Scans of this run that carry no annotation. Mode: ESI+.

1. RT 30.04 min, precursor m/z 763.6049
704.4404 -- 100; 393.4546 -- 58; 394.3440 -- 43; 705.5707 -- 23; 650.7233 -- 13; 512.8349 -- 12; 554.4722 -- 11; 252.2648 -- 9; 601.2869 -- 8; 696.1397 -- 8

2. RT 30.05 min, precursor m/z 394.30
281.2482 -- 100; 282.1364 -- 65; 326.1068 -- 23; 377.3277 -- 20; 322.3175 -- 20; 376.3393 -- 19; 341.0817 -- 15; 268.2801 -- 13; 311.2012 -- 11; 312.2489 -- 11

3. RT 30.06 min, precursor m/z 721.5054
661.6229 -- 100; 661.0075 -- 73; 663.8113 -- 52; 585.0619 -- 39; 601.2631 -- 36; 652.9054 -- 28; 526.0612 -- 26; 597.4586 -- 23; 677.3307 -- 21; 687.2336 -- 20

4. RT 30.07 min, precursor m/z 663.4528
608.2828 -- 100; 552.2202 -- 49; 607.3235 -- 39; 551.1364 -- 18; 528.3323 -- 5; 496.2443 -- 4; 646.1481 -- 4

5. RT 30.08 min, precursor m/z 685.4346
627.5619 -- 100; 391.7380 -- 86; 669.6488 -- 52; 550.5814 -- 49; 618.7386 -- 48; 521.5597 -- 47; 668.5596 -- 46; 628.3364 -- 44; 669.1292 -- 42; 625.6998 -- 42

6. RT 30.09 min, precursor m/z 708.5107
663.2156 -- 100; 607.2573 -- 15; 648.4257 -- 5; 670.5256 -- 3; 649.7379 -- 3

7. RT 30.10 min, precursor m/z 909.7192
909.7105 -- 100; 655.4401 -- 11; 657.4018 -- 5; 849.5296 -- 5; 613.4572 -- 5; 627.6135 -- 2; 865.6223 -- 1; 614.8203 -- 1; 789.4313 -- 1; 653.0482 -- 1

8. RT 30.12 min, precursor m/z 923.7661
642.4287 -- 100; 640.5250 -- 73; 641.4736 -- 35; 639.3804 -- 32; 653.9523 -- 9; 628.5619 -- 8; 321.1872 -- 8; 691.2490 -- 8; 720.7161 -- 8; 798.0392 -- 7

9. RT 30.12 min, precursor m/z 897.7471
642.4504 -- 100; 641.4432 -- 51; 643.5535 -- 48; 616.4276 -- 43; 319.0970 -- 34; 615.3387 -- 26; 880.9603 -- 23; 614.5097 -- 23; 321.2329 -- 14; 613.9801 -- 13

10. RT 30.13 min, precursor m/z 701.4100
683.4619 -- 100; 413.0987 -- 93; 601.1652 -- 83; 447.3970 -- 71; 576.2512 -- 67; 619.2836 -- 56; 671.5079 -- 53; 533.1151 -- 50; 393.3295 -- 50; 370.8942 -- 49

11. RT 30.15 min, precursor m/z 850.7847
790.6193 -- 100; 790.0904 -- 79; 577.4885 -- 75; 714.7585 -- 45; 792.4917 -- 36; 734.3168 -- 26; 713.9292 -- 25; 663.4444 -- 21; 791.7692 -- 20; 820.1299 -- 20

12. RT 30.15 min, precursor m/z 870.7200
870.7321 -- 100; 613.3943 -- 18; 319.2140 -- 8; 734.2778 -- 5; 762.4914 -- 2; 614.3157 -- 2; 785.2830 -- 2; 752.5150 -- 2; 852.5606 -- 2; 746.1433 -- 2

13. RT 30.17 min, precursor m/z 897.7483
641.5134 -- 100; 613.3594 -- 40; 615.5361 -- 32; 319.1653 -- 29; 321.1943 -- 22; 642.4496 -- 20; 614.3871 -- 17; 626.8228 -- 5; 694.4779 -- 4; 683.6938 -- 4

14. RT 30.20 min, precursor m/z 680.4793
663.3679 -- 100; 620.3255 -- 13; 513.3246 -- 12; 544.0982 -- 9; 612.6531 -- 7; 634.4695 -- 6; 565.9614 -- 6; 355.0955 -- 5; 564.5381 -- 5; 621.3368 -- 5

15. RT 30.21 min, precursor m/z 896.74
639.4506 -- 100; 319.1252 -- 53; 613.3690 -- 47; 828.3793 -- 11; 878.0593 -- 9; 791.9954 -- 7; 867.6952 -- 6; 838.5909 -- 6; 836.5648 -- 5; 738.1716 -- 4

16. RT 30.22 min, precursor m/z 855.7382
599.4974 -- 100; 838.7809 -- 38; 600.1945 -- 32; 600.8280 -- 28; 688.5685 -- 24; 765.3901 -- 21; 476.3029 -- 16; 798.6223 -- 15; 737.8469 -- 14; 573.1284 -- 13

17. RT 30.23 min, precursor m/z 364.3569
282.2301 -- 100; 247.2058 -- 27; 308.3493 -- 16; 210.1461 -- 16; 196.1694 -- 16; 224.2137 -- 13; 266.1820 -- 12; 265.2686 -- 12; 149.1577 -- 10; 238.2855 -- 9

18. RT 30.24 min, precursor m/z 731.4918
663.2886 -- 100; 553.2994 -- 70; 615.6656 -- 51; 613.1568 -- 51; 573.7426 -- 45; 607.3996 -- 44; 334.2094 -- 44; 662.6484 -- 40; 445.7485 -- 40; 474.9143 -- 39

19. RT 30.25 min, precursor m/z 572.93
318.7980 -- 100; 316.9422 -- 41; 317.9254 -- 11; 555.2275 -- 10; 436.8966 -- 8; 359.7401 -- 7; 490.2944 -- 5; 436.1009 -- 5; 539.1097 -- 5; 411.1663 -- 4

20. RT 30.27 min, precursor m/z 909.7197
614.4501 -- 100; 613.4824 -- 77; 654.4188 -- 50; 628.2747 -- 34; 655.5456 -- 30; 653.4107 -- 24; 628.9855 -- 15; 583.4299 -- 15; 893.9616 -- 15; 639.6864 -- 13

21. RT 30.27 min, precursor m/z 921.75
861.5034 -- 100; 801.5671 -- 15; 863.5089 -- 13; 903.1719 -- 11; 772.5936 -- 10; 747.3768 -- 8; 533.1755 -- 7; 841.6931 -- 7; 795.7097 -- 6; 837.0750 -- 6

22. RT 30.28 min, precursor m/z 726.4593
432.1576 -- 100; 667.7348 -- 84; 357.3792 -- 81; 659.3994 -- 76; 645.4485 -- 61; 481.1830 -- 54; 431.0560 -- 54; 641.5565 -- 46; 690.8114 -- 45; 708.9966 -- 43

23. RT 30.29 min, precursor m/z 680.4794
664.5345 -- 100; 663.7138 -- 76; 621.4470 -- 73; 311.1612 -- 56; 620.6328 -- 49; 341.2932 -- 45; 399.2386 -- 42; 658.4362 -- 31; 575.9872 -- 30; 371.4089 -- 26

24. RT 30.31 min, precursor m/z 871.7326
615.5233 -- 100; 321.2285 -- 30; 616.5453 -- 24; 533.2226 -- 10; 736.5928 -- 10; 808.7286 -- 10; 804.6798 -- 9; 718.2815 -- 7; 614.5202 -- 7; 551.5442 -- 6

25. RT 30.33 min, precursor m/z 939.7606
642.4959 -- 100; 641.4737 -- 67; 654.5182 -- 40; 640.4553 -- 33; 819.3162 -- 28; 803.0189 -- 25; 921.5714 -- 23; 903.5894 -- 20; 617.8477 -- 18; 655.5648 -- 17

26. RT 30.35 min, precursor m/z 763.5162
703.4384 -- 100; 393.1519 -- 79; 626.5046 -- 26; 646.5519 -- 25; 664.4479 -- 21; 694.6204 -- 21; 507.4961 -- 18; 563.3763 -- 18; 745.4966 -- 15; 509.4185 -- 14

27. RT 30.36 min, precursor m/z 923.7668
639.5354 -- 100; 641.4551 -- 95; 319.2596 -- 39; 864.5239 -- 16; 321.2374 -- 10; 625.6139 -- 8; 891.1094 -- 8; 371.0323 -- 7; 627.5541 -- 7; 640.8128 -- 6

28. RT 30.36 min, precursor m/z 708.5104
664.2408 -- 100; 649.3517 -- 25; 608.3188 -- 15; 663.4159 -- 7; 680.2109 -- 6; 691.4331 -- 5; 607.3240 -- 5; 641.5836 -- 4; 473.4453 -- 4; 515.0546 -- 4

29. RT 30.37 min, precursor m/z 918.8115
900.3374 -- 100; 836.6403 -- 39; 793.8582 -- 39; 747.9667 -- 32; 603.5571 -- 30; 602.7347 -- 27; 807.8829 -- 21; 635.7576 -- 21; 882.4915 -- 20; 850.9206 -- 19

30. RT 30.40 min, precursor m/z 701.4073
566.3065 -- 100; 566.9509 -- 57; 684.5810 -- 45; 476.3629 -- 42; 619.4062 -- 41; 585.7274 -- 33; 590.4268 -- 31; 559.0521 -- 31; 657.0978 -- 30; 644.9739 -- 26

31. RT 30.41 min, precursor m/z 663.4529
608.3093 -- 100; 607.2189 -- 81; 552.2617 -- 45; 551.2141 -- 35; 495.1148 -- 5; 496.0726 -- 4; 605.3749 -- 3

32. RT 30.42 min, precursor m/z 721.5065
661.4783 -- 100; 601.3826 -- 51; 652.8374 -- 33; 584.6961 -- 29; 703.1966 -- 21; 664.3878 -- 17; 563.5817 -- 14; 660.3939 -- 13; 543.4733 -- 12; 451.5161 -- 10

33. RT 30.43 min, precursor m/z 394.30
282.2191 -- 100; 281.0818 -- 37; 337.2549 -- 26; 377.0789 -- 22; 384.9050 -- 18; 353.1238 -- 16; 376.1407 -- 15; 135.8903 -- 14; 216.0928 -- 13; 351.3406 -- 13

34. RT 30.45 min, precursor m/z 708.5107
663.3085 -- 100; 607.0867 -- 14; 665.2278 -- 7; 662.7848 -- 6; 648.5177 -- 4; 525.9423 -- 4

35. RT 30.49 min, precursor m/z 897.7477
642.4754 -- 100; 319.1881 -- 35; 613.5256 -- 34; 321.3479 -- 20; 615.3774 -- 20; 616.4313 -- 18; 641.2837 -- 16; 641.8187 -- 14; 614.4714 -- 12; 319.9909 -- 12

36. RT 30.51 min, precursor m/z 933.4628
915.2510 -- 100; 659.4086 -- 21; 897.3643 -- 19; 916.5641 -- 17; 675.6521 -- 17; 850.5464 -- 15; 864.1313 -- 13; 674.7747 -- 10; 765.1371 -- 9; 583.0624 -- 9

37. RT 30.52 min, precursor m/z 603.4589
349.2745 -- 100; 293.1215 -- 87; 543.3067 -- 64; 522.4656 -- 55; 586.4949 -- 44; 556.7112 -- 40; 479.3547 -- 37; 364.1087 -- 24; 576.3118 -- 23; 516.9963 -- 23

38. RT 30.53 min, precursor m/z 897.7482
641.5240 -- 100; 615.4794 -- 44; 613.5339 -- 34; 319.2458 -- 31; 640.5895 -- 15; 642.4250 -- 14; 321.2115 -- 11; 616.4919 -- 9; 870.6441 -- 6; 614.5460 -- 5

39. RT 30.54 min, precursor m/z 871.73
614.6170 -- 100; 615.5428 -- 53; 319.2952 -- 49; 613.8127 -- 27; 746.7425 -- 19; 755.1756 -- 17; 835.7343 -- 16; 786.3010 -- 13; 631.4073 -- 13; 643.3433 -- 12

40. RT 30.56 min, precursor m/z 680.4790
663.3107 -- 100; 662.7976 -- 33; 619.4205 -- 30; 620.3517 -- 26; 621.4167 -- 11; 554.4228 -- 11; 531.5200 -- 9; 518.4642 -- 9; 559.2781 -- 9; 598.3329 -- 9

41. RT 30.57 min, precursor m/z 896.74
639.4416 -- 100; 319.1636 -- 69; 613.5502 -- 67; 649.6165 -- 9; 556.1525 -- 4; 614.5710 -- 4; 622.5398 -- 4; 836.4793 -- 4; 578.5415 -- 4; 746.7255 -- 4

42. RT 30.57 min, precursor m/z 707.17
663.2273 -- 100; 647.2389 -- 19; 587.4423 -- 8; 570.6625 -- 8; 633.3293 -- 7; 647.8335 -- 6; 566.4617 -- 5; 622.6730 -- 5; 661.2695 -- 5; 527.3734 -- 5

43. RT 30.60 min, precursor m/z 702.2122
566.7393 -- 100; 634.7707 -- 88; 667.4582 -- 52; 371.7886 -- 43; 446.0659 -- 33; 643.3049 -- 32; 430.7679 -- 32; 429.1587 -- 28; 685.4222 -- 25; 498.8373 -- 21

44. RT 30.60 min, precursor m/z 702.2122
686.3406 -- 100; 668.8787 -- 62; 357.2076 -- 55; 685.5242 -- 50; 371.1372 -- 43; 430.9261 -- 40; 578.1149 -- 38; 252.8534 -- 35; 537.3953 -- 33; 686.9923 -- 32

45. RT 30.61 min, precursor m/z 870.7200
870.7161 -- 100; 613.4080 -- 31; 319.1746 -- 9; 613.9657 -- 5; 810.2531 -- 3; 812.6020 -- 2; 754.6866 -- 2; 824.6230 -- 2; 750.4579 -- 1; 752.4404 -- 1

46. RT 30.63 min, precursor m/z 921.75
861.4695 -- 100; 639.3580 -- 32; 903.6354 -- 24; 801.4198 -- 24; 863.5349 -- 16; 759.4489 -- 11; 853.1738 -- 10; 663.4234 -- 9; 817.6769 -- 7; 886.0212 -- 6

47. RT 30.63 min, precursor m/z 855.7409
599.4020 -- 100; 839.1525 -- 57; 720.2036 -- 51; 798.3676 -- 49; 577.5067 -- 42; 838.3189 -- 36; 572.6233 -- 27; 632.6454 -- 24; 675.7541 -- 22; 578.6663 -- 21

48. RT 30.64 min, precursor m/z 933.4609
915.3016 -- 100; 873.5897 -- 70; 373.1877 -- 41; 813.5103 -- 40; 599.2860 -- 39; 637.6694 -- 32; 357.1092 -- 29; 583.2782 -- 29; 565.1613 -- 29; 485.1618 -- 28

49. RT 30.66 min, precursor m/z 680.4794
664.5320 -- 100; 477.1247 -- 36; 621.3189 -- 36; 663.3751 -- 35; 617.6517 -- 34; 367.2745 -- 33; 480.3534 -- 32; 608.1490 -- 32; 620.3834 -- 30; 425.1112 -- 28

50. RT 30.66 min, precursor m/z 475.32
457.4041 -- 100; 432.3329 -- 20; 414.2308 -- 19; 458.4464 -- 18; 433.1769 -- 11; 431.4214 -- 11; 357.2585 -- 10; 407.0184 -- 10; 415.1480 -- 8; 416.7514 -- 6

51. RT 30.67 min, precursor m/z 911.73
654.5757 -- 100; 613.5252 -- 89; 614.5065 -- 64; 653.5700 -- 30; 615.4423 -- 30; 655.4874 -- 23; 851.5984 -- 22; 893.6694 -- 21; 628.5766 -- 19; 626.5325 -- 17

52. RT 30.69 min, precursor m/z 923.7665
642.5519 -- 100; 641.4595 -- 57; 640.4171 -- 54; 639.4429 -- 27; 319.2874 -- 18; 321.1273 -- 10; 889.7069 -- 9; 658.4244 -- 7; 652.4704 -- 6; 320.1906 -- 6

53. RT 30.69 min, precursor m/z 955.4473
621.3727 -- 100; 669.6593 -- 65; 670.8028 -- 41; 918.7129 -- 39; 937.5881 -- 39; 885.4019 -- 35; 836.7123 -- 33; 655.8792 -- 27; 658.6787 -- 26; 936.5830 -- 26

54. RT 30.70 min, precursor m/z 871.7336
615.5614 -- 100; 614.5537 -- 15; 321.2877 -- 14; 575.7296 -- 10; 395.4688 -- 7; 576.5067 -- 6; 812.4656 -- 6; 319.0326 -- 5; 594.0686 -- 4; 600.4077 -- 4

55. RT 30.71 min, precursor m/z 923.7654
641.4147 -- 100; 639.4420 -- 50; 319.2933 -- 15; 864.4663 -- 10; 613.7298 -- 8; 605.6720 -- 6; 667.5491 -- 5; 625.4971 -- 4

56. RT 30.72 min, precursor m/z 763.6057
393.2481 -- 100; 703.3745 -- 96; 694.7397 -- 19; 639.2132 -- 18; 643.5272 -- 17; 533.9731 -- 15; 657.1060 -- 15; 569.3335 -- 14; 705.3766 -- 13; 746.3386 -- 13

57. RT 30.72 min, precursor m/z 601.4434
291.1856 -- 100; 347.2023 -- 63; 532.8979 -- 14; 464.8775 -- 14; 433.1564 -- 13; 583.2471 -- 12; 473.2892 -- 11; 474.2564 -- 10; 279.1448 -- 8; 435.8354 -- 7

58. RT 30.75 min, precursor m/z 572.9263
318.8873 -- 100; 316.9125 -- 31; 317.9302 -- 11; 436.6519 -- 7; 406.3734 -- 7; 554.9068 -- 3; 505.1252 -- 3; 316.1557 -- 3

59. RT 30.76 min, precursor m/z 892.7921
833.4993 -- 100; 601.5765 -- 36; 667.4766 -- 28; 377.2511 -- 22; 493.1310 -- 20; 757.3987 -- 19; 659.2266 -- 18; 875.5437 -- 17; 657.3251 -- 17; 610.7469 -- 15

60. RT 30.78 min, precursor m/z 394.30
282.1190 -- 100; 376.1830 -- 46; 281.1992 -- 38; 249.1315 -- 38; 342.2507 -- 29; 352.1363 -- 21; 278.2160 -- 19; 353.2023 -- 19; 312.2809 -- 19; 268.1046 -- 18

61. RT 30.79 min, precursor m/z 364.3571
282.1814 -- 100; 238.2120 -- 31; 195.0496 -- 18; 322.1805 -- 17; 335.2514 -- 15; 323.0958 -- 14; 265.0710 -- 14; 228.0261 -- 14; 295.7183 -- 13; 272.3266 -- 11

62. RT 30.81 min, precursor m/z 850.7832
577.4778 -- 100; 554.3776 -- 31; 478.8731 -- 27; 551.4583 -- 24; 706.8423 -- 21; 714.4871 -- 18; 770.7275 -- 18; 791.6938 -- 17; 790.3407 -- 15; 804.2906 -- 14

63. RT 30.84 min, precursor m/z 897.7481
642.4595 -- 100; 616.4440 -- 39; 641.5636 -- 38; 615.4395 -- 27; 321.2735 -- 15; 322.3141 -- 14; 613.5112 -- 12; 319.2779 -- 12; 614.5811 -- 11; 617.5449 -- 11

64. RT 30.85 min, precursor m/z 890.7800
754.9257 -- 100; 830.7148 -- 62; 770.1190 -- 56; 844.6157 -- 48; 872.9900 -- 44; 633.1556 -- 39; 658.0576 -- 35; 719.2316 -- 34; 754.0005 -- 32; 610.5125 -- 19

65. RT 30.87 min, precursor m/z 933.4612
915.3691 -- 100; 873.4350 -- 35; 583.1364 -- 25; 872.4730 -- 17; 675.4694 -- 17; 581.2473 -- 15; 864.6796 -- 15; 631.4470 -- 14; 633.3152 -- 14; 357.1734 -- 13

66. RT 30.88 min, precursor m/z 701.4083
564.7043 -- 100; 632.9686 -- 99; 683.2392 -- 87; 655.5182 -- 59; 643.3062 -- 45; 683.9899 -- 41; 640.6649 -- 29; 505.0462 -- 25; 532.9484 -- 25; 558.4378 -- 24

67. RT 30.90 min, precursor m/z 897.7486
641.4688 -- 100; 615.4709 -- 45; 613.5495 -- 26; 321.3624 -- 19; 319.1353 -- 16; 642.5809 -- 15; 616.5168 -- 13; 640.5950 -- 11; 614.4009 -- 10; 599.6557 -- 6

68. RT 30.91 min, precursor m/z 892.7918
808.6518 -- 100; 428.2429 -- 73; 635.5911 -- 64; 734.4799 -- 51; 742.3511 -- 47; 749.4664 -- 35; 848.5553 -- 30; 792.2519 -- 26; 492.4286 -- 25; 874.6517 -- 24

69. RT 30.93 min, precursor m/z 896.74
639.5638 -- 100; 613.4276 -- 62; 319.3007 -- 39; 828.0583 -- 5; 617.1973 -- 4; 836.2954 -- 3; 838.6763 -- 3

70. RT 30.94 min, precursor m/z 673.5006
319.3696 -- 100; 377.4585 -- 57; 375.2266 -- 44; 656.4682 -- 41; 529.3859 -- 38; 655.4376 -- 35; 604.8472 -- 23; 557.7254 -- 17; 430.8838 -- 15; 511.3235 -- 15

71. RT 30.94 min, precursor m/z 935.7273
640.4930 -- 100; 654.4388 -- 35; 639.4925 -- 30; 919.3746 -- 25; 653.5140 -- 13; 319.3421 -- 13; 487.2283 -- 12; 676.4109 -- 8; 877.4153 -- 6; 623.3473 -- 6

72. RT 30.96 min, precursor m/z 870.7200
613.4578 -- 100; 319.2133 -- 23; 802.3411 -- 14; 852.2544 -- 9; 734.5582 -- 9; 810.5122 -- 7; 586.3611 -- 6; 386.3811 -- 4; 517.7437 -- 3; 555.4868 -- 3

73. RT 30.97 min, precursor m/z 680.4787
663.6722 -- 100; 504.2285 -- 93; 564.7007 -- 90; 620.4683 -- 86; 644.5714 -- 83; 598.2111 -- 67; 662.0633 -- 66; 599.8306 -- 64; 477.1860 -- 56; 563.3192 -- 55

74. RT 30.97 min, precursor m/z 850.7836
791.4406 -- 100; 577.6607 -- 41; 578.5648 -- 38; 833.6732 -- 17; 769.4946 -- 16; 649.6675 -- 12; 752.6516 -- 12; 715.0776 -- 10; 433.1509 -- 8; 657.9753 -- 8

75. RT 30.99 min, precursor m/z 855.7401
599.3188 -- 100; 573.4714 -- 31; 577.5368 -- 28; 600.3681 -- 23; 348.3623 -- 22; 818.1055 -- 22; 720.7838 -- 21; 774.6986 -- 19; 578.3831 -- 17; 788.9363 -- 11

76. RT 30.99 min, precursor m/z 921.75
861.5947 -- 100; 639.4811 -- 41; 903.2531 -- 23; 801.5435 -- 16; 572.3950 -- 15; 319.2440 -- 12; 619.1016 -- 11; 784.8889 -- 10; 885.8163 -- 10; 571.3580 -- 10

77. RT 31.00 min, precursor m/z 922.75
639.5197 -- 100; 862.5224 -- 30; 319.2757 -- 15; 718.6152 -- 8; 650.9862 -- 7; 890.7488 -- 6; 861.6956 -- 5; 786.4142 -- 4; 877.8321 -- 4; 904.2371 -- 3

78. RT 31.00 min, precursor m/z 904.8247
605.5772 -- 100; 603.5967 -- 54; 844.2346 -- 52; 768.4048 -- 35; 353.2881 -- 29; 886.3010 -- 27; 688.6440 -- 22; 631.4095 -- 20; 788.5691 -- 18; 887.3325 -- 18

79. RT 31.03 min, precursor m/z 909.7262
614.4974 -- 100; 654.5063 -- 81; 613.4222 -- 51; 851.5624 -- 32; 627.4001 -- 24; 653.5741 -- 24; 893.7468 -- 20; 615.6862 -- 17; 655.4024 -- 17; 626.5216 -- 15

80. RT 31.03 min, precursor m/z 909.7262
613.4848 -- 100; 653.4824 -- 62; 627.4305 -- 27; 625.4503 -- 24; 319.2151 -- 10; 850.3381 -- 10; 614.3021 -- 8; 626.4327 -- 6; 773.6979 -- 5; 615.7872 -- 5

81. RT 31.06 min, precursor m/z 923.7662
642.4545 -- 100; 640.5250 -- 69; 639.5071 -- 58; 319.3773 -- 25; 641.4858 -- 19; 320.2928 -- 19; 629.3425 -- 13; 321.1690 -- 13; 788.9255 -- 11; 889.2601 -- 8

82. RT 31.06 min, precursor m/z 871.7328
615.5330 -- 100; 321.2292 -- 49; 616.4639 -- 9; 804.4479 -- 9; 735.3206 -- 8; 614.7766 -- 7; 657.0631 -- 7; 588.3607 -- 6; 754.4771 -- 5; 798.9837 -- 5

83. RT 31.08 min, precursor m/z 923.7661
641.4703 -- 100; 639.3967 -- 81; 319.2101 -- 28; 321.2206 -- 12; 625.5401 -- 8; 893.9888 -- 7; 640.5469 -- 6; 667.3984 -- 5; 525.5012 -- 5; 613.5109 -- 4

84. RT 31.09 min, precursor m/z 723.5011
663.3604 -- 100; 469.3857 -- 24; 579.3975 -- 20; 413.3450 -- 19; 693.4374 -- 12; 525.2711 -- 11; 261.1721 -- 10; 439.3951 -- 10; 705.4767 -- 10; 395.3948 -- 9

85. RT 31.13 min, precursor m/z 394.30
281.1326 -- 100; 282.0944 -- 91; 308.9699 -- 12; 313.3008 -- 11; 376.9286 -- 10; 264.1556 -- 9; 305.8099 -- 8; 343.7272 -- 7; 246.9020 -- 7; 216.0616 -- 7

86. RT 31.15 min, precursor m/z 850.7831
577.2914 -- 100; 790.3687 -- 97; 713.8849 -- 24; 812.3095 -- 23; 833.8915 -- 22; 782.3972 -- 22; 833.2479 -- 18; 371.1475 -- 18; 724.8859 -- 17; 447.7308 -- 16

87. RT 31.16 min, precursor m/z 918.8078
858.7847 -- 100; 900.9443 -- 84; 601.4175 -- 71; 584.3358 -- 61; 349.9409 -- 60; 504.7213 -- 58; 619.8245 -- 57; 521.5758 -- 48; 340.3123 -- 43; 665.4630 -- 42

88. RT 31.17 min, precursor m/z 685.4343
668.2528 -- 100; 667.5223 -- 59; 617.4178 -- 39; 604.2762 -- 38; 668.9559 -- 30; 490.0867 -- 24; 605.0781 -- 20; 483.5705 -- 19; 394.2528 -- 18; 492.8198 -- 17

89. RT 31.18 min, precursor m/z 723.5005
664.3621 -- 100; 656.1152 -- 51; 588.5972 -- 49; 413.4015 -- 43; 706.5426 -- 31; 603.4459 -- 27; 680.6517 -- 24; 588.0106 -- 20; 470.2645 -- 19; 453.0549 -- 19

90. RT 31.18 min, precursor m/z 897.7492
642.5714 -- 100; 616.3763 -- 51; 614.4291 -- 50; 641.4649 -- 50; 615.5930 -- 37; 320.1844 -- 25; 319.2496 -- 23; 321.0865 -- 20; 853.7054 -- 14; 643.6122 -- 13

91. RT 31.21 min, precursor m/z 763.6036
393.3527 -- 100; 703.3752 -- 81; 709.6561 -- 65; 695.1515 -- 48; 694.3148 -- 47; 601.9677 -- 33; 647.3287 -- 30; 525.3281 -- 29; 647.9788 -- 29; 602.8933 -- 27

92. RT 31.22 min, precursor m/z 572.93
318.8866 -- 100; 316.8946 -- 25; 317.9208 -- 12; 555.3882 -- 10; 504.6675 -- 7; 437.4838 -- 6; 554.4399 -- 5; 505.1737 -- 4; 436.6853 -- 4; 406.3111 -- 3

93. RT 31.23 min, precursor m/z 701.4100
683.4057 -- 100; 387.3452 -- 61; 564.9021 -- 44; 658.5524 -- 44; 632.8683 -- 35; 502.1444 -- 34; 400.1458 -- 27; 665.4741 -- 26; 657.3204 -- 25; 569.1145 -- 20

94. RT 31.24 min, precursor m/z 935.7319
875.5310 -- 100; 917.4468 -- 42; 638.5158 -- 22; 775.3838 -- 15; 639.5203 -- 14; 659.3992 -- 12; 916.8265 -- 12; 748.8335 -- 12; 679.5052 -- 10; 816.9946 -- 10

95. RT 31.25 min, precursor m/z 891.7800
822.9755 -- 100; 848.6399 -- 77; 513.1144 -- 65; 863.3403 -- 48; 814.2241 -- 35; 806.5010 -- 34; 807.5336 -- 33; 764.8037 -- 29; 721.2883 -- 22; 750.3376 -- 18

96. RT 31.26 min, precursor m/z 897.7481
641.4873 -- 100; 615.4241 -- 41; 613.4798 -- 33; 321.1750 -- 29; 319.2640 -- 23; 642.4987 -- 21; 599.3884 -- 11; 640.5717 -- 5; 320.2428 -- 5; 616.5739 -- 5

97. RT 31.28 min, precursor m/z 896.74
639.4442 -- 100; 613.4407 -- 65; 319.3131 -- 54; 836.7121 -- 9; 778.6102 -- 6; 760.5496 -- 5; 594.7724 -- 5

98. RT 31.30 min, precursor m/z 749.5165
439.3064 -- 100; 689.4257 -- 97; 495.3682 -- 40; 731.5527 -- 26; 520.5496 -- 25; 421.1969 -- 20; 448.1941 -- 19; 393.2414 -- 18; 470.3119 -- 17; 730.9507 -- 15

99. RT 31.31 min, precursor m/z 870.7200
613.4399 -- 100; 319.3213 -- 38; 614.5633 -- 15; 810.3348 -- 11; 852.6863 -- 8; 733.8391 -- 5; 802.6479 -- 5; 293.1008 -- 5; 565.6812 -- 4; 750.5620 -- 3

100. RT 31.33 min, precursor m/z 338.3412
321.2624 -- 100; 256.2483 -- 84; 303.2942 -- 75; 268.2775 -- 9; 254.2142 -- 8; 226.1044 -- 7; 296.3643 -- 6; 198.2257 -- 6; 282.3173 -- 6; 149.1324 -- 5

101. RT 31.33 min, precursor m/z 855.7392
599.4459 -- 100; 573.3757 -- 89; 577.4122 -- 50; 600.4393 -- 41; 652.8402 -- 39; 797.5186 -- 32; 789.7223 -- 31; 720.6727 -- 29; 812.2727 -- 29; 798.5860 -- 24

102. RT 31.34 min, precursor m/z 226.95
158.8159 -- 100; 213.0742 -- 5

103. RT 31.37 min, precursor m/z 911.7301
614.4352 -- 100; 613.5018 -- 81; 654.4910 -- 63; 628.5260 -- 50; 653.6042 -- 26; 627.5637 -- 19; 865.2004 -- 15; 655.5010 -- 14; 851.4858 -- 13; 585.6185 -- 12

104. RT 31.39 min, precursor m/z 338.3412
322.2218 -- 100; 304.3067 -- 76; 321.2390 -- 28; 303.2768 -- 22; 256.2252 -- 13; 257.2224 -- 13; 255.1858 -- 7; 241.1811 -- 6; 283.2552 -- 6; 269.2983 -- 6

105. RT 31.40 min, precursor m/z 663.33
543.3885 -- 100; 607.2490 -- 44; 544.3928 -- 17; 551.3447 -- 12; 583.4211 -- 9; 644.4639 -- 9; 595.3606 -- 7; 645.6180 -- 6; 575.5460 -- 4; 603.3652 -- 4

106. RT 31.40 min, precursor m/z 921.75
861.4746 -- 100; 639.4940 -- 35; 801.5802 -- 29; 603.6246 -- 17; 625.5681 -- 14; 885.2612 -- 11; 555.4130 -- 10; 879.3098 -- 7; 553.1190 -- 7; 904.0788 -- 7

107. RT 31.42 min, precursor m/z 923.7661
641.5508 -- 100; 639.5544 -- 78; 319.1850 -- 38; 640.6415 -- 19; 321.3280 -- 15; 625.5852 -- 7; 894.1730 -- 6; 667.4873 -- 5; 669.6580 -- 5; 888.9688 -- 5

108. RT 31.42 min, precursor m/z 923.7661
642.4774 -- 100; 640.3360 -- 70; 641.5131 -- 47; 639.5377 -- 38; 319.1586 -- 26; 321.1954 -- 14; 627.5481 -- 10; 788.4418 -- 10; 626.3863 -- 9; 628.2483 -- 9

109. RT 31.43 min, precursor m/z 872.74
615.4855 -- 100; 321.2612 -- 25; 616.5176 -- 20; 854.5263 -- 11; 812.7272 -- 10; 614.5087 -- 9; 320.3701 -- 9; 573.3992 -- 9; 821.5817 -- 6; 587.3981 -- 6

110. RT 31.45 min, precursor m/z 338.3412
322.2723 -- 100; 323.3087 -- 85; 304.2514 -- 75; 305.2453 -- 62; 255.1481 -- 11; 227.1684 -- 7; 303.1865 -- 6; 206.0616 -- 6; 210.1514 -- 6; 178.0513 -- 6

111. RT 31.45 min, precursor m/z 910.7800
613.4962 -- 100; 653.3975 -- 61; 627.4551 -- 36; 625.5204 -- 15; 654.4252 -- 11; 605.7176 -- 10; 614.6544 -- 6; 850.5100 -- 5; 575.0707 -- 5; 595.2557 -- 5

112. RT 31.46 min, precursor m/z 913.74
656.5864 -- 100; 615.5052 -- 90; 614.4482 -- 83; 655.5607 -- 68; 616.5387 -- 42; 869.6205 -- 24; 613.5806 -- 24; 629.2364 -- 17; 651.7504 -- 15; 320.1654 -- 14

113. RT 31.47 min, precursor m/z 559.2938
541.2296 -- 100; 522.8741 -- 80; 540.6757 -- 74; 490.7283 -- 62; 430.8407 -- 57; 491.5089 -- 54; 499.3111 -- 35; 514.2845 -- 31; 476.3644 -- 30; 422.8407 -- 29

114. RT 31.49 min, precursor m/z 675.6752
338.2661 -- 100; 321.2708 -- 18; 615.4726 -- 14; 632.5186 -- 9; 558.9876 -- 7; 303.3136 -- 7; 560.0695 -- 7; 555.7434 -- 6; 379.4335 -- 6; 337.3227 -- 6

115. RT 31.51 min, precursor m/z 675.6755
338.3079 -- 100; 339.2191 -- 99; 617.2856 -- 30; 550.3861 -- 22; 560.5963 -- 21; 551.2703 -- 17; 655.1013 -- 15; 591.5106 -- 14; 376.9990 -- 13; 559.7100 -- 13

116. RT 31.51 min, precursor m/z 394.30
282.2034 -- 100; 281.1102 -- 61; 312.2342 -- 42; 295.2937 -- 11; 274.9934 -- 10; 278.0901 -- 9; 323.4025 -- 8; 250.3015 -- 8; 311.1653 -- 8; 134.1604 -- 7

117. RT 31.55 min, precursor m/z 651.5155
514.5751 -- 100; 582.8851 -- 48; 339.0418 -- 41; 633.4596 -- 36; 389.2816 -- 19; 531.2481 -- 17; 591.0884 -- 17; 395.3771 -- 16; 591.7368 -- 15; 508.4187 -- 14

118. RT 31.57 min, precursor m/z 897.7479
642.4589 -- 100; 615.5848 -- 39; 616.5740 -- 30; 641.3883 -- 26; 613.6713 -- 25; 321.3090 -- 25; 643.4206 -- 24; 319.3687 -- 18; 614.5002 -- 16; 600.2959 -- 15

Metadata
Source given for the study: sea water
Instrument: TSQ Vantage (Thermo Scientific)
Sample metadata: material: surface seawater; setting: coastal bay, surface water; method: reverse phase LC, TSQ Vantage SRM, ESI
Dataset: MetaboLights MTBLS293 - GNPS Metabolites from surface seawater collected in Narragansett Bay
Keywords: sea water
